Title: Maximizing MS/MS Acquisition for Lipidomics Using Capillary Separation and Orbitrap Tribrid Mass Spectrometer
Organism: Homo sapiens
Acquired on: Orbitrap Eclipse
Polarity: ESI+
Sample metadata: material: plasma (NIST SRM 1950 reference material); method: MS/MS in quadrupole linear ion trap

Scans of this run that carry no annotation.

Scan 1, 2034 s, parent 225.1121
{54.921 | 100; 56.953 | 5; 79.072 | 13; 81.094 | 36; 105.036 | 21}

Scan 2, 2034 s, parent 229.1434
{54.968 | 12; 57.007 | 6; 68.989 | 20; 83.111 | 6; 88.057 | 7; 95.027 | 4; 100.088 | 100; 108.038 | 10; 109.096 | 5; 114.114 | 13; 115.036 | 7; 151.046 | 7; 211.074 | 5}

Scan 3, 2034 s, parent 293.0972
{56.964 | 10; 58.904 | 4; 80.972 | 5; 83.119 | 6; 85.053 | 5; 101.029 | 71; 109.075 | 6; 123.069 | 100; 135.074 | 4; 148.967 | 27; 197.006 | 13; 209.089 | 5; 237.001 | 5; 251.060 | 5; 275.320 | 5}

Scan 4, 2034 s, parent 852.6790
{86.038 | 11; 146.982 | 12; 149.013 | 7; 184.027 | 100; 221.952 | 6; 223.050 | 9; 225.053 | 11; 225.977 | 10; 227.068 | 20; 239.115 | 12; 240.101 | 13; 241.066 | 16; 299.063 | 7; 300.982 | 6; 647.628 | 8; 668.665 | 7; 669.774 | 52; 793.700 | 59}

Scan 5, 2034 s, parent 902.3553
{74.000 | 9; 86.056 | 17; 146.915 | 19; 184.225 | 8; 697.699 | 17; 719.554 | 26; 719.866 | 30; 843.673 | 100; 844.181 | 6}

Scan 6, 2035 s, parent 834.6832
{86.074 | 9; 146.957 | 5; 184.051 | 100; 651.638 | 21; 775.667 | 12}

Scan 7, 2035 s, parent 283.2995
{54.947 | 10; 88.078 | 37; 142.082 | 100}

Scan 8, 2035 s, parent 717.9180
{184.151 | 58; 386.424 | 20; 386.799 | 47; 401.755 | 25; 428.838 | 91; 443.760 | 31; 469.894 | 19; 470.768 | 67; 485.696 | 25; 512.924 | 100; 516.827 | 40; 523.758 | 22; 545.060 | 34; 565.978 | 26; 566.857 | 28; 581.016 | 57; 593.913 | 25; 608.023 | 53}

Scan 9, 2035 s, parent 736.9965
{177.029 | 24; 384.730 | 24; 400.006 | 23; 453.846 | 32; 468.810 | 37; 480.218 | 28; 483.825 | 30; 510.970 | 57; 513.806 | 30; 525.994 | 23; 538.081 | 35; 552.892 | 78; 574.744 | 24; 584.948 | 40; 620.026 | 28; 644.868 | 21; 658.948 | 100; 719.214 | 27}

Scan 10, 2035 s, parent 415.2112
{73.018 | 6; 73.990 | 7; 91.030 | 6; 111.068 | 6; 119.090 | 100; 120.101 | 49; 345.681 | 5; 345.997 | 7}

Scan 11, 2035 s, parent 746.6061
{146.985 | 6; 184.029 | 100; 185.114 | 16; 287.304 | 6; 623.595 | 9}

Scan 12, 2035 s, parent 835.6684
{86.123 | 11; 147.011 | 8; 184.084 | 100; 185.094 | 16; 652.653 | 70; 776.632 | 43}

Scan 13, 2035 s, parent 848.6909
{73.024 | 12; 149.087 | 29; 167.059 | 28; 184.093 | 13; 221.077 | 54; 222.009 | 20; 223.081 | 19; 225.067 | 75; 226.061 | 23; 226.956 | 30; 239.108 | 100; 240.089 | 31; 241.023 | 19; 295.054 | 30; 297.090 | 17; 299.113 | 51; 300.031 | 27; 301.063 | 27}

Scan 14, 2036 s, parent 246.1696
{54.944 | 25; 56.962 | 9; 69.054 | 65; 97.099 | 15; 101.117 | 10; 111.007 | 9; 115.088 | 100; 115.971 | 7; 119.110 | 7; 123.077 | 7; 134.022 | 9; 150.131 | 7; 150.946 | 9; 160.034 | 8; 161.939 | 28; 189.806 | 7; 215.920 | 8; 218.049 | 17}

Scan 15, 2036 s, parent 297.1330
{54.939 | 23; 56.975 | 44; 69.078 | 16; 71.015 | 20; 73.000 | 26; 75.061 | 11; 81.011 | 19; 83.087 | 20; 85.062 | 13; 91.006 | 28; 93.047 | 14; 97.020 | 18; 121.131 | 17; 225.040 | 48; 226.123 | 16; 227.028 | 100; 281.029 | 24; 283.146 | 25}

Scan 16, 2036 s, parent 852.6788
{84.926 | 6; 86.069 | 17; 147.035 | 8; 148.898 | 5; 183.956 | 100; 185.019 | 11; 221.166 | 5; 224.969 | 8; 226.918 | 5; 228.985 | 5; 239.095 | 8; 241.067 | 6; 298.087 | 5; 648.478 | 7; 648.795 | 9; 670.637 | 20; 793.509 | 9; 794.703 | 69}

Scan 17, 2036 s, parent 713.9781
{383.672 | 68; 384.186 | 12; 398.738 | 19; 399.440 | 11; 399.894 | 15; 425.778 | 100; 440.832 | 35; 467.824 | 63; 478.727 | 12; 482.765 | 22; 509.990 | 64; 513.794 | 40; 525.747 | 11; 541.877 | 31; 563.864 | 22; 577.927 | 38; 590.911 | 13; 605.029 | 49}

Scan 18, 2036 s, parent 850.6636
{149.032 | 35; 167.072 | 45; 184.048 | 95; 221.144 | 59; 222.234 | 33; 223.090 | 38; 225.033 | 98; 226.005 | 47; 226.976 | 72; 239.066 | 100; 240.077 | 46; 241.076 | 74; 295.147 | 25; 297.037 | 39; 299.019 | 40; 300.029 | 31; 301.089 | 51; 371.146 | 24}

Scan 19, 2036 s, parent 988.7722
{147.042 | 5; 184.151 | 12; 281.898 | 5; 282.351 | 100; 282.944 | 8; 308.119 | 17; 516.343 | 4; 623.573 | 5; 646.544 | 6; 697.642 | 6; 864.888 | 4; 903.872 | 8; 956.852 | 5}

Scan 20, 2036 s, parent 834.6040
{86.110 | 8; 146.919 | 4; 184.107 | 100; 651.606 | 20; 775.616 | 8}

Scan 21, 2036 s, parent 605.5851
{69.057 | 10; 71.025 | 6; 80.961 | 8; 83.077 | 7; 95.134 | 13; 97.084 | 7; 109.068 | 10; 135.093 | 5; 236.243 | 13; 237.156 | 5; 264.223 | 56; 265.159 | 48; 299.361 | 100; 346.291 | 95; 521.878 | 4; 569.623 | 4; 570.590 | 74}

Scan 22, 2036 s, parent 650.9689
{264.267 | 11; 266.334 | 15; 282.212 | 9; 284.303 | 20; 300.121 | 6; 354.801 | 4; 398.805 | 4; 424.669 | 5; 424.990 | 6; 466.725 | 8; 467.145 | 6; 508.986 | 15; 523.867 | 7; 524.265 | 4; 551.022 | 26; 582.871 | 6; 614.831 | 7; 632.706 | 100}

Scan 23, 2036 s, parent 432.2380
{68.956 | 4; 107.129 | 5; 119.117 | 100; 135.053 | 38; 362.071 | 5}

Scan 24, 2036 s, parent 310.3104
{56.958 | 27; 57.961 | 11; 58.941 | 76; 59.918 | 16; 69.057 | 33; 80.944 | 12; 83.057 | 24; 84.967 | 11; 94.940 | 17; 97.092 | 28; 101.080 | 100; 109.064 | 17; 114.074 | 13; 135.106 | 10; 149.183 | 11; 265.213 | 27; 292.208 | 12; 293.248 | 12}

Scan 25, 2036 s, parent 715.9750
{356.767 | 42; 384.795 | 84; 399.778 | 31; 400.809 | 18; 425.777 | 15; 426.811 | 100; 441.812 | 48; 468.870 | 87; 483.857 | 43; 510.981 | 96; 514.825 | 34; 515.800 | 16; 543.000 | 46; 563.975 | 15; 564.850 | 18; 578.946 | 71; 591.957 | 25; 605.984 | 59}

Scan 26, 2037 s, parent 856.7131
{85.969 | 7; 146.856 | 7; 184.015 | 100; 185.058 | 21; 186.216 | 6; 653.613 | 4; 675.609 | 27; 799.596 | 14}

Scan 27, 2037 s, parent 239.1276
{57.005 | 44; 70.967 | 11; 72.953 | 43; 81.025 | 17; 83.120 | 12; 89.037 | 39; 91.084 | 73; 95.061 | 21; 104.997 | 31; 109.146 | 15; 119.025 | 13; 123.094 | 23; 133.032 | 13; 135.057 | 12; 155.025 | 11; 165.056 | 13; 197.010 | 10; 221.071 | 100}

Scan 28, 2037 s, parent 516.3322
{57.021 | 9; 71.041 | 7; 74.087 | 5; 85.109 | 7; 89.071 | 7; 90.006 | 4; 102.138 | 100; 127.087 | 14; 135.045 | 7; 155.161 | 6; 327.203 | 26; 355.211 | 33; 404.131 | 4; 406.367 | 5; 414.394 | 8; 415.229 | 6; 469.533 | 5; 498.228 | 6}

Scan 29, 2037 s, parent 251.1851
{57.062 | 52; 59.029 | 100; 85.079 | 15; 98.942 | 18; 101.064 | 22; 120.991 | 16; 149.104 | 18; 149.948 | 53; 151.956 | 15; 154.070 | 14; 162.967 | 17; 191.903 | 18; 195.930 | 53; 210.047 | 14; 217.078 | 14; 224.070 | 51; 234.176 | 85; 235.107 | 78}

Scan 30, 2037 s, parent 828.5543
{86.090 | 11; 147.033 | 7; 184.057 | 100; 184.968 | 10; 265.324 | 4; 623.711 | 9; 645.480 | 64; 769.581 | 32}
